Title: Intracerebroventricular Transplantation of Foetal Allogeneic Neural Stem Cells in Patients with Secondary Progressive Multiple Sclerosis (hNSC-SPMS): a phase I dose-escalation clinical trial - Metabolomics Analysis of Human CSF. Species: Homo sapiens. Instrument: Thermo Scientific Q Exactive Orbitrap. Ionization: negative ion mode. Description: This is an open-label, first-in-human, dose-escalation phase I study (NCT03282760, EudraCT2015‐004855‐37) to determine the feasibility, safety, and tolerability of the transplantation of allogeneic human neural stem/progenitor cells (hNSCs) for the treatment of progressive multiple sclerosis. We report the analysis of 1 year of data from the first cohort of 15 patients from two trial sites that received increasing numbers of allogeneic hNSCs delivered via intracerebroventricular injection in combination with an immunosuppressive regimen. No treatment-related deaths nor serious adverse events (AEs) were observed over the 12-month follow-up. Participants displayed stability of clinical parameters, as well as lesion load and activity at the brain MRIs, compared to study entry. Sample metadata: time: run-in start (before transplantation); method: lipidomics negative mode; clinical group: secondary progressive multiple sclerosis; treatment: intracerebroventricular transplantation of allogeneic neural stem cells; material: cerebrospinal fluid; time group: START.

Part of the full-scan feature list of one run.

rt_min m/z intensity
0.29 540.769 1.0e5
0.31 362.982 4.0e6
0.31 280.979 3.3e6
0.31 444.985 2.3e6
0.31 171.027 7.4e5
0.31 666.951 5.6e5
0.31 181.071 4.6e5
0.31 460.934 3.9e5
0.31 644.820 3.4e5
0.31 748.954 3.3e5
0.31 584.864 3.3e5
0.31 724.910 3.1e5
0.31 322.968 3.1e5
0.31 586.861 2.8e5
0.31 542.937 2.8e5
0.31 462.931 2.6e5
0.31 502.861 2.6e5
0.31 642.823 2.4e5
0.31 380.927 2.3e5
0.31 227.065 2.3e5
0.31 726.824 2.3e5
0.31 750.951 2.2e5
0.31 750.868 2.2e5
0.31 504.858 2.1e5
0.31 560.819 2.0e5
0.31 340.851 1.7e5
0.31 808.827 1.7e5
0.31 806.912 1.7e5
0.31 266.963 1.7e5
0.31 185.043 1.6e5
0.31 544.934 1.6e5
0.31 724.827 1.6e5
0.31 338.854 1.6e5
0.31 199.058 1.6e5
0.31 624.856 1.6e5
0.31 161.045 1.5e5
0.31 808.910 1.5e5
0.31 420.858 1.4e5
0.31 151.060 1.2e5
0.31 646.817 1.2e5
0.31 430.969 1.2e5
0.33 305.023 7.7e6
0.33 387.027 7.6e6
0.33 469.030 4.1e6
0.33 223.020 4.1e6
0.33 551.033 2.7e6
0.33 526.988 1.8e6
0.33 633.036 1.6e6
0.33 608.992 1.3e6
0.33 320.972 9.3e5
0.33 715.040 8.1e5
0.33 402.975 7.4e5
0.33 484.978 6.8e5
0.33 690.995 6.3e5
0.33 608.909 5.4e5
0.33 690.912 5.1e5
0.33 526.905 4.9e5
0.33 772.998 4.0e5
0.33 610.906 3.5e5
0.33 668.865 3.2e5
0.33 666.868 3.2e5
0.33 772.916 3.1e5
0.33 566.981 3.0e5
0.33 417.037 3.0e5
0.33 444.902 3.0e5
0.33 692.909 2.7e5
0.33 528.902 2.6e5
0.33 335.034 2.4e5
0.33 404.971 2.4e5
0.33 748.871 2.3e5
0.33 364.896 2.2e5
0.33 238.968 2.2e5
0.33 855.001 2.1e5
0.33 832.872 2.1e5
0.33 486.975 2.0e5
0.33 830.874 2.0e5
0.33 499.041 1.9e5
0.33 446.899 1.8e5
0.33 648.901 1.7e5
0.33 830.957 1.7e5
0.33 856.916 1.5e5
0.33 542.962 1.5e5
0.33 460.959 1.5e5
0.33 774.996 1.4e5
0.33 730.903 1.4e5
0.33 581.044 1.3e5
0.33 588.858 1.3e5
0.33 422.855 1.3e5
0.33 253.031 1.2e5
0.33 938.920 1.2e5
0.33 163.060 1.2e5
0.33 673.029 1.2e5
0.35 141.016 1.3e7
0.35 345.016 1.6e6
0.35 427.019 1.1e6
0.35 509.022 9.4e5
0.35 656.997 8.9e5
0.35 550.950 8.8e5
0.35 632.953 7.9e5
0.35 468.946 6.5e5
0.35 714.956 6.2e5
0.35 263.013 5.9e5
0.35 373.011 4.0e5
0.35 796.960 3.9e5
0.35 591.025 3.8e5
0.35 291.008 3.7e5
0.35 821.004 3.6e5
0.35 797.043 3.4e5
0.35 590.942 3.0e5
0.35 878.963 3.0e5
0.35 388.940 2.9e5
0.35 455.014 2.7e5
0.35 181.009 2.5e5
0.35 672.945 2.5e5
0.35 854.918 2.4e5
0.35 774.912 2.3e5
0.35 696.990 2.3e5
0.35 508.939 2.2e5
0.35 903.007 2.2e5
0.35 537.017 2.1e5
0.35 403.000 2.0e5
0.35 566.898 2.0e5
0.35 567.007 1.9e5
0.35 485.004 1.9e5
0.35 426.936 1.8e5
0.35 127.000 1.7e5
0.35 936.921 1.7e5
0.35 306.937 1.5e5
0.35 619.020 1.4e5
0.35 649.010 1.4e5
0.35 209.004 1.4e5
0.35 484.894 1.4e5
0.35 624.966 1.3e5
0.35 754.947 1.3e5
0.35 568.978 1.3e5
0.35 648.927 1.2e5
0.35 566.923 1.2e5
0.35 650.898 1.2e5
0.35 282.893 1.2e5
0.35 985.009 1.1e5
0.35 378.956 1.1e5
0.37 410.988 1.5e6
0.37 574.994 1.1e6
0.37 492.991 1.0e6
0.37 328.985 9.0e5
0.37 739.001 6.3e5
0.37 304.940 4.9e5
0.37 532.983 3.2e5
0.37 614.987 3.1e5
0.37 450.980 2.5e5
0.37 222.937 2.3e5
0.37 225.007 2.0e5
0.37 778.993 1.5e5
0.37 672.972 1.4e5
0.37 590.968 1.4e5
0.37 680.959 1.2e5
0.37 656.915 1.1e5
0.40 246.981 6.0e5
0.40 368.977 1.9e5
0.40 286.974 1.6e5
0.40 396.972 1.4e5
0.40 560.978 1.1e5
0.41 227.041 1.2e5
0.41 261.099 4.5e5
0.42 447.035 1.2e5
0.43 365.032 1.4e5
0.43 283.029 2.1e5
0.51 165.040 3.4e6
0.51 149.009 2.1e6
0.51 166.040 3.7e5
0.51 150.008 2.1e5
0.54 241.039 1.9e5
0.71 162.893 1.1e5
0.75 137.071 1.0e5
0.75 178.098 1.5e5
1.12 222.678 3.1e5
1.13 223.376 3.9e5
1.13 137.071 1.1e5
1.14 222.684 1.8e5
1.14 239.446 1.2e5
1.14 141.016 2.8e5
1.28 137.071 1.1e5
1.35 319.034 1.2e5
1.36 317.037 8.5e5
1.36 141.016 2.3e5
1.36 318.036 1.7e5
1.40 297.047 1.8e6
1.40 298.046 3.2e5
1.40 299.044 2.4e5
1.42 224.378 1.4e5
1.43 201.025 2.3e6
1.43 473.218 6.8e5
1.43 222.679 6.4e5
1.43 238.672 2.5e5
1.43 223.676 1.2e5
1.43 283.086 1.1e5
1.44 223.028 1.4e8
1.44 239.059 5.4e7
1.44 240.059 6.9e6
1.44 241.056 5.7e6
